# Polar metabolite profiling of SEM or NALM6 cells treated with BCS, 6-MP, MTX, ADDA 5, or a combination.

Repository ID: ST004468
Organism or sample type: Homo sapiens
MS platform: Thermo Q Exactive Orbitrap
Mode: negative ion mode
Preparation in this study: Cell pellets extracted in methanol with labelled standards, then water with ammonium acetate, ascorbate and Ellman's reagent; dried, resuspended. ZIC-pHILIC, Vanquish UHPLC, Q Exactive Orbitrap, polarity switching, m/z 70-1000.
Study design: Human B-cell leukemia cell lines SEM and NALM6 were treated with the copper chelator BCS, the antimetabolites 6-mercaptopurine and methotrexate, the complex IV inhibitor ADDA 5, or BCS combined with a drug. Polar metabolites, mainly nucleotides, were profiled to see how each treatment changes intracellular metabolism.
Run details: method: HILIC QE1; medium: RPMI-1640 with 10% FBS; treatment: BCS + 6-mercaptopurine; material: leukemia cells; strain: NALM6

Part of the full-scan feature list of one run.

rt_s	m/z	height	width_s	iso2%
160	352.992	1.4e6	8	-
160	820.573	1.4e6	11	-
160	195.041	1.4e6	11	-
160	210.023	1.3e6	10	-
160	416.096	1.2e6	6	-
160	110.025	1.2e6	38	-
160	747.052	1.1e6	6	-
160	183.984	1.0e6	11	-
160	166.015	1.0e6	30	-
160	119.062	1.0e6	8	-
160	151.981	1.0e6	11	-
160	94.030	1.0e6	14	-
160	93.046	9.9e5	10	-
160	265.083	9.7e5	6	-
160	245.057	9.7e5	6	-
160	323.089	9.4e5	9	-
160	232.988	9.1e5	4	-
160	350.046	8.7e5	10	-
160	127.004	8.6e5	37	-
160	216.993	8.3e5	8	-
160	117.019	8.2e5	34	-
160	111.057	7.9e5	10	-
160	233.057	7.8e5	7	-
160	192.054	7.7e5	13	-
160	233.972	7.6e5	4	-
160	548.063	7.5e5	5	-
160	350.009	7.4e5	10	-
160	605.972	7.4e5	5	5
160	309.073	7.2e5	6	-
160	692.993	7.1e5	4	-
160	225.052	7.1e5	10	-
160	125.036	7.0e5	16	-
160	636.037	6.9e5	5	-
160	198.005	6.8e5	24	-
160	76.970	6.6e5	14	-
160	229.977	6.5e5	5	-
160	351.084	6.4e5	8	-
160	316.040	6.3e5	10	-
160	394.072	6.3e5	5	-
160	266.115	6.3e5	4	-
160	274.003	6.2e5	5	-
160	403.964	6.1e5	6	-
160	223.073	6.1e5	7	-
160	251.027	6.1e5	6	-
160	389.076	6.0e5	5	-
160	167.005	5.9e5	11	-
160	197.977	5.8e5	10	-
160	211.098	5.8e5	6	-
160	136.994	5.7e5	8	-
160	234.089	5.5e5	11	-
160	281.078	5.5e5	5	-
160	154.051	5.4e5	18	-
160	167.083	5.2e5	6	-
160	380.974	4.9e5	8	-
160	172.052	4.8e5	11	-
160	225.034	4.8e5	8	-
160	235.019	4.7e5	9	-
160	693.137	4.7e5	6	-
160	870.587	4.7e5	8	-
160	166.051	4.6e5	11	-
160	364.080	4.6e5	5	-
160	295.094	4.6e5	10	-
162	110.991	4.4e6	10	-
162	135.030	2.6e6	43	-
162	126.012	1.6e6	10	-
162	181.015	1.3e6	14	-
162	163.077	6.4e5	13	-
162	179.996	5.4e5	13	-
163	310.003	3.1e6	6	-
163	265.029	3.0e6	8	-
163	295.040	2.4e6	8	-
163	392.987	2.0e6	8	-
163	253.047	1.6e6	10	-
163	266.013	1.2e6	6	-
163	259.985	1.1e6	6	-
163	261.938	1.1e6	8	-
163	358.023	8.3e5	10	-
163	113.025	6.5e5	16	-
163	197.997	6.4e5	6	-
163	341.026	6.1e5	10	-
165	172.958	5.4e5	13	-
166	91.022	2.4e6	11	-
166	222.982	7.5e5	3	-
168	103.004	8.8e5	5	-
171	366.970	6.6e6	4	8
171	413.943	5.2e6	4	-
171	138.020	5.2e6	16	-
171	229.959	4.7e6	4	-
171	274.985	3.8e6	3	-
171	121.030	3.7e6	16	-
171	152.972	3.6e6	11	-
171	289.954	3.0e6	3	-
171	211.073	2.6e6	11	-
171	156.959	2.5e6	13	-
171	151.964	2.5e6	11	-
171	392.987	2.3e6	4	-
171	441.080	2.3e6	4	-
171	250.018	2.3e6	4	-
171	382.948	2.2e6	3	-
171	265.029	1.9e6	5	-
171	380.057	1.8e6	4	-
171	443.095	1.8e6	4	-
171	295.040	1.8e6	4	-
171	237.052	1.7e6	5	-
171	148.994	1.7e6	8	-
171	310.003	1.7e6	4	-
171	255.063	1.6e6	3	-
171	275.980	1.6e6	3	-
171	212.057	1.6e6	18	-
171	253.047	1.5e6	4	-
171	442.933	1.4e6	3	-
171	177.997	1.3e6	11	-
171	111.009	1.3e6	13	-
171	144.030	1.2e6	11	-
171	260.923	1.2e6	6	-
171	322.981	1.2e6	4	-
171	261.959	1.1e6	3	-
171	293.176	1.0e6	4	-
171	272.050	9.6e5	5	-
171	242.177	8.6e5	4	-
171	184.062	8.4e5	8	-
171	219.041	7.7e5	27	-
171	267.063	7.1e5	4	-
171	353.050	7.1e5	14	-
171	151.994	6.9e5	11	-
171	199.991	6.7e5	27	-
171	354.030	6.6e5	8	-
171	338.100	6.5e5	5	-
171	392.111	6.5e5	5	-
171	416.057	6.5e5	6	-
171	197.977	6.4e5	8	-
171	225.052	6.1e5	4	-
171	369.095	5.9e5	5	-
171	409.083	5.5e5	5	-
171	222.982	5.4e5	5	-
171	265.084	5.4e5	5	-
171	462.900	5.3e5	4	-
171	221.057	5.3e5	8	-
171	371.110	5.1e5	5	-
171	466.093	5.0e5	4	-
171	261.937	4.9e5	4	-
171	84.009	4.9e5	16	-
171	321.001	4.9e5	3	-
171	414.921	4.9e5	5	-
171	244.946	4.9e5	4	-
171	448.920	4.8e5	3	-
171	168.030	4.7e5	10	-
171	226.036	4.6e5	8	-
171	136.994	4.6e5	8	-
173	83.014	8.8e5	11	-
174	233.972	4.6e5	11	-
176	128.035	4.1e6	6	-
178	229.959	5.0e6	3	-
178	73.017	4.2e6	8	-
182	378.988	4.9e6	5	-
182	267.063	5.6e5	11	-
182	274.985	6.7e6	5	-
182	255.063	5.3e6	5	-
182	382.948	4.9e6	4	-
182	183.078	3.2e6	5	-
182	340.014	1.8e6	4	-
182	237.052	1.6e6	4	-
182	490.954	1.4e6	6	-
182	123.986	1.2e6	3	-
182	96.960	1.1e6	5	-
182	87.009	1.0e6	13	-
182	152.047	9.5e5	11	-
182	384.944	8.9e5	4	-
182	253.047	8.3e5	4	-
182	276.981	7.9e5	6	-
182	125.012	7.1e5	14	-
182	230.962	6.7e5	3	-
182	370.036	5.7e5	13	-
184	426.907	1.8e6	13	-
184	106.041	6.3e5	5	-
185	258.000	1.1e6	6	-
187	382.974	1.1e6	15	-
187	460.961	1.1e6	8	-
187	476.956	5.0e5	5	-
187	228.013	6.6e6	3	-
187	257.964	5.2e6	4	-
187	291.957	5.0e6	3	-
187	459.914	4.0e6	3	-
187	394.931	3.7e6	4	-
187	261.966	3.5e6	3	-
187	824.909	3.0e6	10	-
187	141.955	3.0e6	11	-
187	133.041	2.6e6	10	-
187	95.014	2.4e6	11	-
187	277.962	2.2e6	3	-
187	626.953	2.1e6	4	-
187	430.928	1.8e6	13	-
187	379.007	1.5e6	7	-
187	185.987	1.4e6	16	-
187	261.990	1.2e6	7	-
187	383.967	1.2e6	11	-
187	231.955	1.0e6	6	-
187	413.084	8.8e5	5	-
187	309.993	8.2e5	5	-
187	244.008	7.9e5	5	-
187	291.008	7.9e5	6	-
189	395.177	5.8e5	8	-
190	230.982	6.0e6	6	-
190	258.000	6.0e6	5	-
190	211.073	5.2e6	10	-
190	277.976	3.6e6	6	-
190	167.005	2.9e6	10	-
190	228.979	2.8e6	10	-
190	257.960	2.7e6	11	-
190	333.043	2.7e6	4	-
190	113.960	2.4e6	8	-
190	261.959	2.2e6	5	-
190	174.002	2.2e6	6	-
190	335.017	2.1e6	8	-
190	128.964	1.6e6	8	-
190	302.967	1.2e6	5	-
190	443.095	8.4e5	4	-
190	286.972	8.1e5	16	-
191	352.971	6.1e6	8	-
191	492.933	2.5e6	4	-
191	277.944	2.2e6	4	-
191	416.948	2.1e6	8	-
191	436.046	1.9e6	5	-
191	364.992	1.2e6	8	-
191	291.950	1.1e6	5	-
191	627.946	1.0e6	5	-
192	255.063	6.4e6	8	-
192	199.983	6.3e6	11	-
192	185.969	6.0e6	10	-
192	155.976	5.8e6	10	-
192	204.979	5.7e6	8	-
192	167.989	5.1e6	11	-
192	291.957	5.0e6	4	-
192	150.986	4.6e6	8	-
192	189.992	4.5e6	6	-
192	321.986	4.2e6	8	-
192	215.995	4.1e6	8	-
192	87.885	4.1e6	6	-
192	200.956	4.1e6	10	-
192	301.011	3.9e6	5	-
192	201.002	3.9e6	8	-
192	87.884	3.6e6	6	-
192	275.973	3.5e6	6	-
192	164.018	3.5e6	6	-
192	340.954	3.4e6	4	-
192	294.961	3.1e6	5	-
192	228.997	3.0e6	5	-
192	277.996	2.8e6	5	-
192	108.975	2.8e6	8	-
192	177.979	2.5e6	6	-
192	207.983	2.4e6	8	-
192	225.997	2.3e6	7	-
192	144.959	2.3e6	8	-
192	198.002	2.2e6	5	-
192	98.743	2.2e6	6	-
192	643.942	1.9e6	3	-
192	91.727	1.6e6	10	-
192	87.995	1.6e6	5	-
192	148.994	1.3e6	10	-
192	241.975	1.3e6	4	-
192	198.986	1.2e6	5	-
192	813.924	1.1e6	5	-
192	383.951	1.1e6	3	-
192	322.980	1.1e6	11	-
192	231.051	1.1e6	6	-
192	290.957	1.0e6	8	-
192	395.942	1.0e6	10	-
192	246.970	1.0e6	5	-
192	243.991	1.0e6	3	-
192	230.962	9.8e5	7	-
192	125.012	8.8e5	6	-
192	287.997	8.6e5	13	-
192	126.020	7.9e5	5	-
194	258.008	1.7e6	16	-
197	85.004	1.5e6	22	-
198	261.660	1.2e6	11	-
198	277.976	4.9e6	6	-
198	274.985	4.8e6	6	-
198	429.936	2.3e6	11	-
198	237.977	1.5e6	4	-
198	233.987	1.2e6	4	-
199	287.997	1.1e6	6	-
199	395.023	8.2e5	6	-
199	395.933	5.4e5	6	-
200	170.958	6.6e6	16	-
200	136.004	6.1e6	14	-
200	114.968	5.7e6	16	-
200	641.945	5.7e6	5	-
200	155.976	5.6e6	22	-
200	277.996	5.3e6	7	-
200	794.938	5.1e6	5	-
200	258.004	5.0e6	6	-
200	458.910	4.9e6	9	-
200	87.885	4.5e6	5	-
200	382.948	4.0e6	5	-
200	150.986	3.8e6	6	-
200	243.985	3.8e6	5	-
200	277.944	3.7e6	6	-
200	188.984	3.5e6	6	-
200	225.997	3.4e6	5	-
200	87.883	3.4e6	5	-
200	291.957	3.4e6	11	-
200	812.920	3.2e6	5	-
200	174.002	2.8e6	13	-
200	94.981	2.8e6	13	-
200	366.970	2.8e6	9	-
200	257.872	2.4e6	7	-
200	335.017	2.3e6	5	-
200	111.990	2.2e6	13	-
200	256.975	1.8e6	6	-
200	490.453	1.7e6	5	-
200	261.949	1.6e6	5	-
200	241.974	1.6e6	6	-
200	230.995	1.6e6	6	-
200	178.992	1.5e6	6	-
200	258.089	1.5e6	8	-
200	257.944	1.4e6	4	-
200	367.006	1.3e6	5	-
200	395.171	1.2e6	8	-
200	394.759	1.0e6	14	-
201	625.950	4.5e6	6	-
201	289.954	3.5e6	8	-
201	294.961	1.6e6	9	-
201	306.962	1.2e6	6	-
201	395.015	1.1e6	6	-
201	395.989	8.0e5	6	-
201	381.971	6.8e6	8	-
201	228.979	4.4e6	7	-
201	307.004	3.2e6	8	-
201	258.999	2.5e6	7	-
201	395.008	2.1e6	6	-
201	307.000	2.0e6	8	-
201	306.971	1.6e6	7	-
201	153.990	1.6e6	8	-
201	395.995	1.3e6	6	-
201	258.997	1.3e6	7	-
201	412.955	1.3e6	3	-
201	258.031	1.1e6	6	-
201	307.009	6.0e5	7	-
201	274.001	5.3e5	6	-
205	398.957	4.0e6	4	-
205	202.987	3.6e6	13	-
205	259.970	3.4e6	6	-
205	225.997	3.2e6	4	-
205	258.093	2.9e6	4	-
205	98.991	2.6e6	11	-
205	244.008	2.4e6	6	-
205	198.986	2.3e6	13	-
205	184.979	2.2e6	16	-
205	91.727	2.0e6	8	-
205	230.995	1.4e6	5	-
206	258.004	4.3e6	6	-
206	201.021	3.9e6	25	-
206	120.999	3.4e6	19	-
206	257.956	3.2e6	9	-
206	200.013	3.0e6	19	-
206	257.873	3.0e6	5	-
206	135.030	2.4e6	21	-
206	92.998	2.1e6	11	-
206	201.997	1.6e6	8	-
206	128.964	1.4e6	8	-
206	99.009	1.2e6	8	-
208	185.969	5.9e6	11	-
208	154.985	5.7e6	14	-
208	139.985	3.3e6	13	-
208	290.980	2.4e6	15	-
208	335.017	2.4e6	11	-
208	353.975	2.2e6	8	-
208	156.959	1.9e6	10	-
208	243.985	1.9e6	9	-
208	229.016	1.9e6	7	-
208	241.974	1.4e6	7	-
209	322.981	3.0e6	3	-
209	301.012	6.9e6	8	-
209	201.002	6.7e6	19	-
209	162.002	6.4e6	13	-
209	212.984	5.9e6	19	-
209	625.950	4.3e6	6	-
209	228.997	3.7e6	7	-
209	395.008	3.1e6	6	-
209	258.091	3.0e6	5	-
209	520.964	2.4e6	17	-
209	340.954	1.7e6	4	-
209	320.973	1.1e6	5	-
209	275.014	1.0e6	6	-
209	261.959	9.5e5	7	-
211	164.989	4.2e6	22	-
212	641.945	4.6e6	5	-
213	277.996	5.9e6	8	-
213	261.990	1.1e6	10	-
213	302.015	8.2e5	5	-
214	215.995	6.8e6	22	-
214	91.727	2.6e6	10	-
214	351.012	2.3e6	5	-
214	263.972	1.8e6	10	-
216	234.970	5.0e6	5	-
216	220.974	2.4e6	5	-
216	241.974	2.3e6	10	-
216	256.066	1.5e6	4	-
216	294.961	1.4e6	5	-
